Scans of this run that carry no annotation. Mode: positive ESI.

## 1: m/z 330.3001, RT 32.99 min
68.9190(66)
81.0588(67)
82.9793(89)
90.9302(100)
95.0450(94)
96.9718(84)
109.0422(94)
123.0986(65)
148.9606(73)
245.1896(75)

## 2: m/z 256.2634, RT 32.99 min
83.0170(35)
87.9406(100)
94.9628(32)
101.9979(87)
104.8945(45)
130.1031(31)
178.0701(35)
196.0052(44)
209.9830(72)
224.0324(71)

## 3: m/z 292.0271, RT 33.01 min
159.8783(2)
252.0847(2)
271.9885(34)
289.9987(100)

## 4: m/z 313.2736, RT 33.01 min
56.9519(7)
69.0216(8)
80.9323(7)
82.9805(9)
90.9623(100)
95.0502(13)
97.0076(8)
109.0917(9)
123.0966(7)
148.8962(60)

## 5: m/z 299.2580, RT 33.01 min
68.9616(99)
80.9276(86)
83.0229(64)
95.0682(90)
97.1208(75)
108.9947(100)
120.9960(44)
135.0279(49)
146.9597(50)
268.2175(71)

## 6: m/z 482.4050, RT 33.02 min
70.9650(30)
85.0716(16)
88.9537(100)
133.0300(93)
154.9456(9)
177.1001(22)
227.2242(22)
241.0957(10)
283.1879(10)
285.1923(25)

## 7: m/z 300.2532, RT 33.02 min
56.9166(100)
68.9246(39)
70.8982(82)
82.9959(36)
84.9729(57)
95.0747(36)
97.0524(57)
121.0672(32)
135.0703(42)
210.1933(65)

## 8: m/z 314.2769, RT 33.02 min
83.0199(21)
84.9988(19)
90.9201(100)
92.0389(40)
95.0893(24)
108.9362(27)
149.0023(62)
149.9865(44)
216.0812(21)
254.0417(18)

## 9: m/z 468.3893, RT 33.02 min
56.9576(24)
70.9780(22)
85.0712(19)
89.0071(100)
132.9983(83)
177.2288(17)
197.0846(24)
257.0626(19)
271.2295(45)
436.2615(23)

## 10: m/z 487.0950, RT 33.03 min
139.9262(100)
167.8874(39)
168.9460(31)
197.1174(38)
198.1374(23)
215.0123(62)
243.0057(85)
245.2031(21)
305.1727(18)
356.1580(27)

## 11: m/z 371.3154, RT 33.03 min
71.1023(28)
99.1043(23)
100.9920(56)
110.8841(100)
123.0444(20)
128.9905(86)
146.9698(32)
268.1998(43)
339.0519(28)
353.1915(20)

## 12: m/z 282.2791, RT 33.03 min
68.9862(98)
83.0017(84)
96.9061(70)
121.0643(54)
134.0938(45)
135.0562(43)
136.0792(54)
247.1073(41)
250.0147(100)
264.0671(44)

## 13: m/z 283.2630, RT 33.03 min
56.9125(62)
68.9661(57)
82.9225(97)
95.0170(83)
107.0870(72)
118.9595(99)
121.0323(67)
135.0102(100)
151.9597(81)
251.0499(92)

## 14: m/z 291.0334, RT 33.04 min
250.9983(3)
258.9699(3)
271.0155(36)
288.9894(100)

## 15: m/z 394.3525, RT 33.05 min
84.9963(25)
88.9041(100)
107.0008(6)
132.9970(50)
151.0844(12)
177.0536(11)
195.0201(20)
334.1160(7)
362.2271(8)
376.2022(6)

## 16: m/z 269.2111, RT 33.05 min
66.9675(47)
80.9691(86)
82.9040(55)
84.9637(100)
96.9914(53)
107.0238(68)
121.1001(53)
133.0818(90)
149.0579(76)
155.0855(65)

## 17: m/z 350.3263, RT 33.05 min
57.0014(24)
71.1053(34)
85.0601(23)
88.9304(100)
106.9411(10)
132.9647(19)
151.0322(21)
315.1025(10)
318.1176(26)
332.1918(9)

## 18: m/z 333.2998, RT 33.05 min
56.9145(49)
70.9287(46)
84.8699(47)
88.9014(79)
115.9673(97)
134.0962(70)
148.9569(69)
226.9396(55)
301.0319(100)
315.2121(52)

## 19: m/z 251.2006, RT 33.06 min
56.9676(36)
94.9355(100)
104.9173(64)
109.0828(36)
120.8487(34)
140.9069(44)
148.9974(38)
187.0054(32)
191.0686(52)
219.0633(82)

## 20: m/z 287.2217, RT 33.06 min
80.9695(58)
82.9555(46)
94.9710(77)
108.9747(43)
111.0986(62)
120.9914(45)
135.0490(46)
162.9603(41)
223.0200(60)
228.9875(100)

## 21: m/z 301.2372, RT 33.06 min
56.9415(83)
69.0238(63)
82.9154(63)
95.0119(64)
97.0083(77)
109.0455(71)
121.0174(69)
135.0091(86)
191.2101(69)
284.2481(100)

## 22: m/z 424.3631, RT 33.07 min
71.0034(18)
88.9123(100)
103.0727(14)
121.0262(17)
133.0545(42)
148.8810(17)
199.2202(15)
207.0278(14)
256.9878(14)
371.1913(15)

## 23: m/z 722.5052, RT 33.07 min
87.0199(23)
88.9369(77)
109.0060(20)
121.0828(38)
132.8984(76)
146.9305(60)
247.0847(100)
291.1638(56)
318.1770(21)
362.9509(20)

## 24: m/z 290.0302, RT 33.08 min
159.9933(2)
250.0420(3)
270.0288(37)
288.0565(86)
290.0305(100)

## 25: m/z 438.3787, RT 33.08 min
56.9497(29)
70.9159(31)
85.0037(29)
88.8993(100)
132.9982(85)
177.1583(10)
195.0934(9)
239.1208(12)
357.1843(9)
406.2035(11)

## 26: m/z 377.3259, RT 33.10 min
70.9646(57)
85.0100(51)
88.0664(95)
88.9549(100)
149.0022(64)
176.9846(48)
217.0721(47)
285.0845(60)
317.1327(49)
345.0544(68)

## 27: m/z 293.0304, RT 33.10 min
81.0198(6)
95.1007(6)
147.0127(5)
149.0353(14)
173.0630(4)
233.0661(5)
261.0950(17)
272.9898(31)
275.0982(8)
290.9810(100)

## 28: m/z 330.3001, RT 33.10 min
69.0526(51)
80.9474(82)
82.9210(59)
90.9847(82)
95.0340(100)
96.9617(94)
109.0625(82)
123.0057(67)
148.9865(68)
245.1700(61)

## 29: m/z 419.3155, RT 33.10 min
56.9347(13)
70.9445(29)
85.0813(19)
110.9547(5)
118.9799(11)
148.8931(100)
201.0645(6)
256.1237(5)
323.2010(5)
359.1460(7)

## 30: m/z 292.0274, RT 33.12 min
159.9520(2)
251.9994(3)
272.0427(34)
290.0072(100)

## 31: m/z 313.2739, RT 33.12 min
56.9279(8)
69.0060(8)
81.0396(10)
85.0244(6)
90.9885(100)
95.0289(11)
96.9904(8)
109.0104(10)
121.0322(5)
148.9001(70)

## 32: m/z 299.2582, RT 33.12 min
68.8899(67)
70.9319(39)
80.9732(67)
83.0005(59)
95.0508(100)
96.9991(72)
108.9644(59)
133.0834(36)
253.0561(32)
268.1563(74)

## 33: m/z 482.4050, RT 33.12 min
56.9006(13)
85.0662(25)
88.9771(90)
133.0861(100)
177.1658(18)
183.0603(13)
227.1725(20)
229.1388(14)
285.1656(13)
401.1753(12)

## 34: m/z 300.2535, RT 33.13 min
69.0534(54)
70.9555(100)
85.0877(64)
94.9401(60)
96.9967(56)
107.1137(41)
121.0482(47)
134.9211(60)
210.2434(72)
247.1456(35)

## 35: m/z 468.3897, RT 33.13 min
56.8950(19)
70.9706(27)
88.9311(100)
133.0367(84)
153.0260(18)
177.0754(27)
197.1436(26)
215.2106(17)
239.1855(24)
271.1827(23)

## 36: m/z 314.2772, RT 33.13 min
70.9686(28)
80.9875(23)
90.9300(100)
91.9523(58)
127.9456(17)
148.8933(65)
149.9285(38)
151.9268(25)
216.1105(22)
281.9747(25)

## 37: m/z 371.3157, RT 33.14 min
56.8971(25)
100.9763(77)
110.9370(94)
128.9785(100)
143.0909(24)
146.9951(58)
268.1817(58)
293.1546(26)
338.9658(51)
353.1161(38)

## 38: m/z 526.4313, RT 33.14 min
56.9694(33)
71.0908(25)
85.0173(30)
89.0313(100)
132.9858(95)
183.0964(21)
214.2043(50)
227.0605(44)
331.1061(27)
491.6955(20)

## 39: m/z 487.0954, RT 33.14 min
114.0319(14)
139.8650(85)
167.8703(53)
193.1054(16)
196.9294(74)
215.0656(100)
242.9499(73)
251.1540(14)
280.9870(30)
356.0436(14)

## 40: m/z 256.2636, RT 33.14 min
56.9420(9)
71.0202(7)
87.9994(18)
101.9709(12)
120.0140(7)
178.1107(6)
195.9994(8)
209.9989(9)
224.0846(10)
256.2610(100)

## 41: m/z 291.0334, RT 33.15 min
160.9732(3)
251.0274(2)
259.0801(3)
270.9709(34)
289.0087(100)

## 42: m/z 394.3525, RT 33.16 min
56.9356(27)
71.0260(25)
84.9943(17)
88.9503(100)
106.9749(15)
133.0792(49)
151.0208(11)
177.0058(8)
195.0559(12)
362.1356(11)

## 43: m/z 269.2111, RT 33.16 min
80.9899(41)
82.9584(32)
84.9120(100)
95.0241(47)
109.0756(31)
133.0005(70)
134.9393(48)
149.0523(49)
155.0260(54)
223.0615(42)

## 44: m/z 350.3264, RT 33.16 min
70.9256(35)
84.9211(26)
88.8988(100)
106.9482(8)
132.9136(19)
150.9645(24)
301.1046(8)
304.0524(11)
318.1945(39)
332.0776(9)

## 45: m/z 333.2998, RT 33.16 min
56.9660(34)
68.8982(25)
85.1151(25)
89.0374(87)
115.9491(100)
183.0692(24)
241.1153(27)
273.0153(27)
301.1298(52)
315.0413(31)

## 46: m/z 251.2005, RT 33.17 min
80.9702(11)
94.9362(29)
105.0459(20)
109.1228(12)
118.9680(10)
120.8744(12)
140.8669(17)
218.9880(28)
233.0920(11)
251.2000(100)

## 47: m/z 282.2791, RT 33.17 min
57.0174(55)
68.9718(79)
83.0408(67)
95.1230(67)
97.0169(100)
133.9640(47)
135.0953(39)
149.0302(55)
233.0238(40)
250.0426(94)

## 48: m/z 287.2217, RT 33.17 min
68.9409(46)
80.9360(37)
95.0445(45)
97.0292(39)
109.0046(39)
121.0118(62)
135.0242(62)
222.9566(41)
229.1073(73)
287.2230(100)

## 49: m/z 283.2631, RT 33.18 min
56.9411(83)
80.8795(100)
94.9758(79)
97.0738(69)
107.0983(73)
109.0257(83)
110.9776(80)
135.0375(86)
148.9305(68)
152.0035(92)

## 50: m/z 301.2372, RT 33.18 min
68.9421(55)
82.9969(67)
95.0588(61)
108.9901(82)
118.9863(47)
121.0397(47)
135.1237(54)
149.0602(48)
240.1929(49)
284.2170(100)

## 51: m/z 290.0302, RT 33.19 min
160.1036(2)
250.0162(3)
270.1167(39)
288.0739(100)

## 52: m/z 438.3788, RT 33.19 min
57.0392(28)
70.9570(25)
85.1157(22)
88.9167(100)
133.0631(73)
177.0059(7)
195.1240(9)
227.1902(8)
239.0568(12)
406.3558(11)

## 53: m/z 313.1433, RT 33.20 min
56.8931(7)
68.9470(6)
81.0165(7)
82.9897(7)
90.9731(100)
95.0143(10)
96.9341(7)
108.9738(8)
123.0829(5)
149.0076(61)

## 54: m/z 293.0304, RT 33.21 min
80.8838(6)
95.0142(8)
148.9731(10)
173.0135(8)
233.1233(6)
252.9856(6)
261.0640(15)
272.9612(31)
275.0976(8)
290.9964(100)

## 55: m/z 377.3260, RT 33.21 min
56.9499(26)
88.0364(100)
89.0147(73)
133.0140(46)
148.9389(70)
175.1333(22)
213.0145(38)
230.1150(31)
317.0855(52)
345.1306(63)

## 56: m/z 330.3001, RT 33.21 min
56.9387(49)
81.0068(70)
82.9827(62)
90.9483(86)
95.0661(100)
96.9778(83)
109.1111(74)
123.1303(52)
148.9397(65)
245.2310(48)

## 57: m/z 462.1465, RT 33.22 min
91.1130(13)
149.0382(18)
166.9326(16)
225.1105(12)
324.9621(13)
341.0304(51)
358.9341(100)
372.9131(8)
402.2553(7)
429.1917(8)

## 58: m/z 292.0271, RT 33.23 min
159.9746(2)
251.8976(2)
272.0793(32)
290.0305(100)

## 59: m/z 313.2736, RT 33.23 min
68.9894(7)
70.9982(7)
81.0370(12)
82.9364(7)
90.9165(100)
95.0062(10)
97.0560(7)
109.0153(8)
123.1140(7)
148.9035(58)

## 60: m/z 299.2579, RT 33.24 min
56.9200(60)
68.9525(91)
80.9907(88)
82.9748(68)
94.9597(98)
97.0369(79)
109.0598(100)
123.0114(55)
133.0084(51)
268.2849(93)

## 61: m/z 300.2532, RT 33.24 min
56.8931(100)
68.9280(45)
70.8785(66)
83.0104(34)
85.0536(44)
95.0056(35)
97.0643(39)
121.0643(28)
163.0731(28)
210.2078(48)

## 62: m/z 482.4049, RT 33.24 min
71.0910(40)
84.9494(21)
89.0455(100)
116.9658(17)
133.0490(95)
177.1845(21)
227.1893(27)
283.0511(14)
285.1592(21)
401.0410(23)

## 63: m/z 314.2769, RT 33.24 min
56.8957(28)
70.9647(20)
90.9748(100)
91.9419(45)
95.0376(15)
109.0108(15)
149.0028(45)
149.9660(30)
282.2253(20)
296.1625(15)

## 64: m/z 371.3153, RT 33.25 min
101.0587(72)
110.9805(62)
123.0780(20)
129.0459(100)
143.0149(18)
146.9406(37)
219.1642(16)
268.2724(43)
325.1352(18)
339.2158(18)

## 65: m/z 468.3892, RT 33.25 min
71.0078(29)
85.0197(23)
88.9300(97)
97.0747(14)
103.0108(19)
132.9835(100)
177.0932(27)
196.9991(24)
271.1197(44)
449.9632(14)

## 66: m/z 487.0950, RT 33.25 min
139.9126(100)
168.0162(33)
198.0184(13)
215.1264(55)
242.9948(71)
267.9425(13)
285.2429(19)
321.0715(14)
356.0058(12)
388.2173(13)

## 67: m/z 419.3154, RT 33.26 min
56.9292(11)
70.9782(13)
85.0012(16)
118.9493(9)
128.9388(6)
148.8630(100)
166.9741(7)
201.0199(9)
327.0710(7)
387.2546(8)

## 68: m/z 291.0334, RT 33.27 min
161.0358(2)
172.8855(2)
250.9962(3)
258.9610(4)
270.9312(36)
288.9861(100)

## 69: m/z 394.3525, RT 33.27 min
56.9244(18)
68.9707(6)
71.0316(25)
85.0139(22)
88.9321(100)
97.0488(6)
107.1131(5)
132.9914(48)
151.0321(10)
195.1543(16)

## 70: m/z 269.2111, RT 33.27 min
80.9931(57)
85.0460(100)
95.0387(50)
107.0599(50)
109.0705(63)
132.9483(92)
135.0585(57)
149.0217(66)
155.0146(60)
222.9734(65)

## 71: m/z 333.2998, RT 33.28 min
71.0032(29)
89.0905(76)
95.0533(33)
98.9765(27)
109.0835(26)
116.0002(100)
134.0775(34)
268.9518(28)
301.0575(43)
315.1638(24)

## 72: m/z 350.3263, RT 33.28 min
70.9193(27)
89.0153(100)
97.0211(8)
132.9793(21)
150.9344(29)
244.1153(6)
285.9561(11)
306.1410(6)
315.1865(6)
318.1666(27)

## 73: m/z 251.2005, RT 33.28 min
81.0147(73)
105.0021(69)
109.0392(48)
133.0472(52)
140.9738(44)
148.9695(49)
191.1378(56)
219.0920(100)
233.1178(48)
237.0738(50)

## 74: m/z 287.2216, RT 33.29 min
57.0011(82)
69.0366(85)
80.9872(95)
83.0917(68)
95.0521(78)
96.9863(82)
135.0381(95)
191.1092(84)
223.0805(92)
228.9657(100)

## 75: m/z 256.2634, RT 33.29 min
56.9248(59)
74.0775(34)
87.9281(95)
102.0327(46)
192.1685(28)
196.1024(86)
209.9150(85)
224.0146(100)
237.9398(33)
242.0670(29)

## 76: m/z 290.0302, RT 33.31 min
160.0170(2)
250.0460(3)
270.0203(37)
288.0810(100)

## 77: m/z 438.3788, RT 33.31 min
56.9311(14)
88.9374(100)
117.1305(6)
133.0120(65)
150.9299(6)
177.0078(11)
195.1101(6)
239.0875(10)
403.1700(6)
406.0978(6)

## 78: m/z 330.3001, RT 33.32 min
68.9461(51)
70.9759(56)
81.0475(91)
83.1053(77)
91.0191(93)
94.9819(100)
97.0043(81)
109.0968(81)
123.0290(55)
148.9174(88)

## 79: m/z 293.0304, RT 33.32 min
66.9855(6)
80.8803(7)
94.8753(7)
109.0726(5)
149.0067(10)
233.1173(7)
261.0898(21)
272.9445(36)
275.0826(10)
291.0463(100)

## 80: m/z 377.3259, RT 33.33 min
56.9653(35)
71.0921(37)
88.0034(100)
89.0418(46)
133.0989(29)
148.9052(27)
176.9817(27)
217.0815(32)
285.1366(33)
345.1905(57)

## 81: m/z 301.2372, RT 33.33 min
68.9338(51)
80.9830(42)
82.8679(49)
95.1288(47)
97.0197(50)
120.9917(58)
135.0429(73)
191.0952(46)
209.1103(37)
284.2526(100)

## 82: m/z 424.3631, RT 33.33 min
56.9477(37)
70.9668(20)
85.0371(34)
89.0079(100)
103.0707(36)
121.0653(34)
133.0337(94)
172.8988(18)
207.0970(32)
315.0891(19)

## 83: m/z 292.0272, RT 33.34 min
251.9674(2)
272.0091(35)
290.0216(100)

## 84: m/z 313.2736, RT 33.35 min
56.9334(8)
68.9303(7)
80.9965(10)
83.0357(9)
90.9482(100)
95.0357(13)
97.0466(8)
109.0225(9)
123.0034(6)
148.9258(56)

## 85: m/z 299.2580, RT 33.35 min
56.9246(47)
69.0534(55)
80.9662(50)
82.9925(67)
84.9863(38)
94.9486(100)
97.0633(47)
109.0155(57)
123.1503(41)
268.2286(71)

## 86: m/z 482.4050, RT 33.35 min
56.9359(20)
71.0518(19)
72.9275(10)
84.9988(25)
89.0089(100)
133.0256(69)
176.9467(19)
227.1481(28)
285.1842(22)
450.1610(15)

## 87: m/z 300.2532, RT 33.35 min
70.9119(100)
81.0035(29)
83.0080(43)
84.9162(43)
95.0677(31)
96.9898(29)
111.0386(29)
135.0175(47)
149.0437(36)
210.1543(51)

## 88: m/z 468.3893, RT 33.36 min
56.9967(20)
70.9850(42)
85.0884(41)
89.0476(100)
133.0855(70)
177.0292(24)
271.2090(48)
397.0124(13)
415.2687(16)
436.1691(14)

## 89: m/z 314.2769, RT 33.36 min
69.0020(18)
70.9634(37)
90.9278(100)
91.9353(50)
95.1316(33)
148.9850(74)
149.9879(41)
152.0873(18)
254.0426(23)
282.1542(20)

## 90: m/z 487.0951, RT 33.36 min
140.0683(58)
142.0357(15)
168.0564(39)
169.0580(43)
197.1648(27)
215.0619(57)
243.0426(100)
310.2154(15)
356.0267(26)
384.0033(15)

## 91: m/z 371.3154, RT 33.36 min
56.9904(35)
70.9186(20)
100.9196(54)
110.9635(65)
120.9072(19)
123.0333(28)
128.9625(100)
142.9940(21)
147.0380(62)
268.2346(41)

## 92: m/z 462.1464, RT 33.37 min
73.0171(11)
90.9497(12)
148.9482(23)
166.8489(9)
224.8146(13)
313.2522(7)
324.9378(9)
340.9196(49)
358.8754(100)
418.3481(9)

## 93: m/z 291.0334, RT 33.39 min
250.9360(2)
259.0705(4)
270.9659(33)
289.0089(100)

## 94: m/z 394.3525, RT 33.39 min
56.9044(21)
70.9498(23)
84.9820(21)
88.9002(100)
107.0090(7)
132.9908(52)
150.9494(8)
176.9958(6)
195.0639(16)
362.1329(10)

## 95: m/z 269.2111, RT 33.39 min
56.9284(100)
80.9562(39)
84.9702(72)
107.1368(35)
108.9945(35)
133.0834(67)
135.0521(38)
155.0543(61)
223.0567(35)
237.0062(38)

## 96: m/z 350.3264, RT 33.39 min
70.9053(34)
84.9942(29)
88.9377(100)
107.0113(14)
132.9518(21)
150.9949(32)
290.2115(10)
306.2009(9)
318.1662(45)
332.0117(12)

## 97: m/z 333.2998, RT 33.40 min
56.9209(31)
84.9857(32)
115.9399(100)
149.0227(21)
154.9126(34)
255.1505(25)
269.0735(23)
272.9850(22)
301.1030(47)
315.0840(28)

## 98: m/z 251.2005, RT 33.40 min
56.9172(48)
81.0219(60)
95.0592(87)
104.9193(89)
109.1289(50)
135.0194(47)
140.9875(43)
147.0647(46)
191.0334(56)
219.0010(100)

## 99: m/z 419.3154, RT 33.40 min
56.9063(7)
70.9196(21)
85.0596(13)
110.9756(6)
119.0371(7)
129.0014(6)
148.9317(100)
201.0359(6)
387.1499(7)
401.1794(6)

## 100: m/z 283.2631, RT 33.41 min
68.9395(72)
81.0456(70)
95.0311(83)
96.9191(81)
107.0686(73)
118.9668(100)
121.0677(56)
135.1164(84)
152.0401(96)
265.1421(72)

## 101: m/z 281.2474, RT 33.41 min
69.0681(21)
80.9433(30)
118.9929(26)
150.9865(23)
216.9700(22)
221.1169(35)
235.0510(20)
249.1605(100)
263.1429(31)
264.0793(28)

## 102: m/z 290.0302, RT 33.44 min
160.0151(2)
250.1089(3)
270.0195(38)
288.1113(100)

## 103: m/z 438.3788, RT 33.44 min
56.9289(15)
70.8985(25)
84.9141(25)
89.0554(100)
97.0452(7)
132.9402(76)
177.1319(13)
195.0682(14)
239.0983(12)
406.2608(14)

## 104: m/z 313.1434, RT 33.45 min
56.8986(7)
69.0113(7)
81.0105(7)
82.9810(7)
91.0155(100)
94.9803(11)
97.0130(6)
109.0137(8)
121.0722(6)
148.8805(66)

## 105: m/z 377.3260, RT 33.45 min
56.9701(39)
71.0102(43)
85.0229(52)
87.9447(100)
88.9364(71)
133.0726(38)
285.0091(38)
314.1449(40)
317.1497(42)
345.1897(70)

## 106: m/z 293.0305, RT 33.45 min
80.9563(7)
95.0002(8)
121.0406(7)
123.0666(6)
148.9401(15)
158.9675(6)
261.1033(21)
272.9164(35)
275.0695(8)
291.0120(100)

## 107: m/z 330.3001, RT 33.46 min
68.9170(58)
80.9366(69)
82.9674(84)
90.9538(100)
95.0342(83)
97.0397(82)
109.0869(98)
123.0073(63)
149.0566(82)
150.9852(52)

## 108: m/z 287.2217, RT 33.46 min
69.1019(66)
81.1155(85)
83.0061(61)
95.1121(77)
107.0658(76)
109.0102(76)
120.9971(82)
134.9909(76)
177.0337(61)
228.9635(100)

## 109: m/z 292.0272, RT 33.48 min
251.9654(3)
272.0295(35)
290.0172(100)

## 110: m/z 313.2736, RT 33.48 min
69.0094(10)
81.0318(11)
83.0310(8)
90.9749(100)
94.9413(12)
97.0839(10)
109.0593(11)
136.9734(6)
147.0327(6)
148.9830(59)

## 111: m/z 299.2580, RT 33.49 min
56.9750(71)
68.9017(100)
70.9593(53)
81.0329(83)
82.9735(90)
94.8745(92)
97.0708(72)
107.0167(60)
109.0506(63)
268.2494(93)

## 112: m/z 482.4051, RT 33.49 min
56.8902(25)
71.0801(23)
87.0438(13)
89.0111(100)
133.0087(69)
176.9419(14)
195.0735(16)
227.0826(17)
285.2228(18)
450.2027(17)

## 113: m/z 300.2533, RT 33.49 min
57.0026(100)
71.0026(55)
80.9814(27)
82.9699(43)
85.1061(67)
95.1297(41)
97.0958(40)
111.0170(35)
121.1202(28)
210.1311(35)

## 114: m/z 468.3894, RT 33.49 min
70.9902(22)
85.0048(31)
89.0286(100)
102.9847(21)
118.8843(14)
133.0723(86)
197.1189(32)
226.0377(15)
271.1313(57)
436.3740(20)

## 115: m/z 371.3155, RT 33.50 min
82.9798(35)
101.0054(74)
110.9078(84)
123.0761(44)
128.9352(100)
146.9987(58)
268.1733(60)
279.0745(32)
293.1856(36)
308.1737(29)

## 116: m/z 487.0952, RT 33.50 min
140.0108(100)
167.8636(47)
168.9863(35)
197.0830(44)
215.0066(35)
215.9457(19)
225.1962(23)
243.0318(77)
280.8303(26)
425.3621(32)

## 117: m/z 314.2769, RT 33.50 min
56.9505(34)
71.0518(29)
80.9772(20)
85.0028(24)
90.9299(100)
92.0042(70)
94.9897(21)
136.1365(18)
148.9982(67)
149.9111(31)

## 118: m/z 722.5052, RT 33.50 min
72.9862(23)
84.9427(35)
88.8782(77)
120.8935(22)
131.0250(33)
132.9553(100)
146.9477(36)
207.2169(23)
247.0937(61)
291.3409(75)

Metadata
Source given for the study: grassland soil
Mass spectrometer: Orbitrap Fusion
Study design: Water extract of grassland soil from a prairie biological station was analysed by LC-MS as a tutorial dataset.
Preparation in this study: Soil extracted with water; analysed by LC-MS on an Orbitrap Fusion.
Method: Orbitrap Fusion
Extract: water
Setting: prairie grassland
Material: soil
Dataset: Konza Prairie soil LCMS analysis
Keywords: soil, metals, grassland
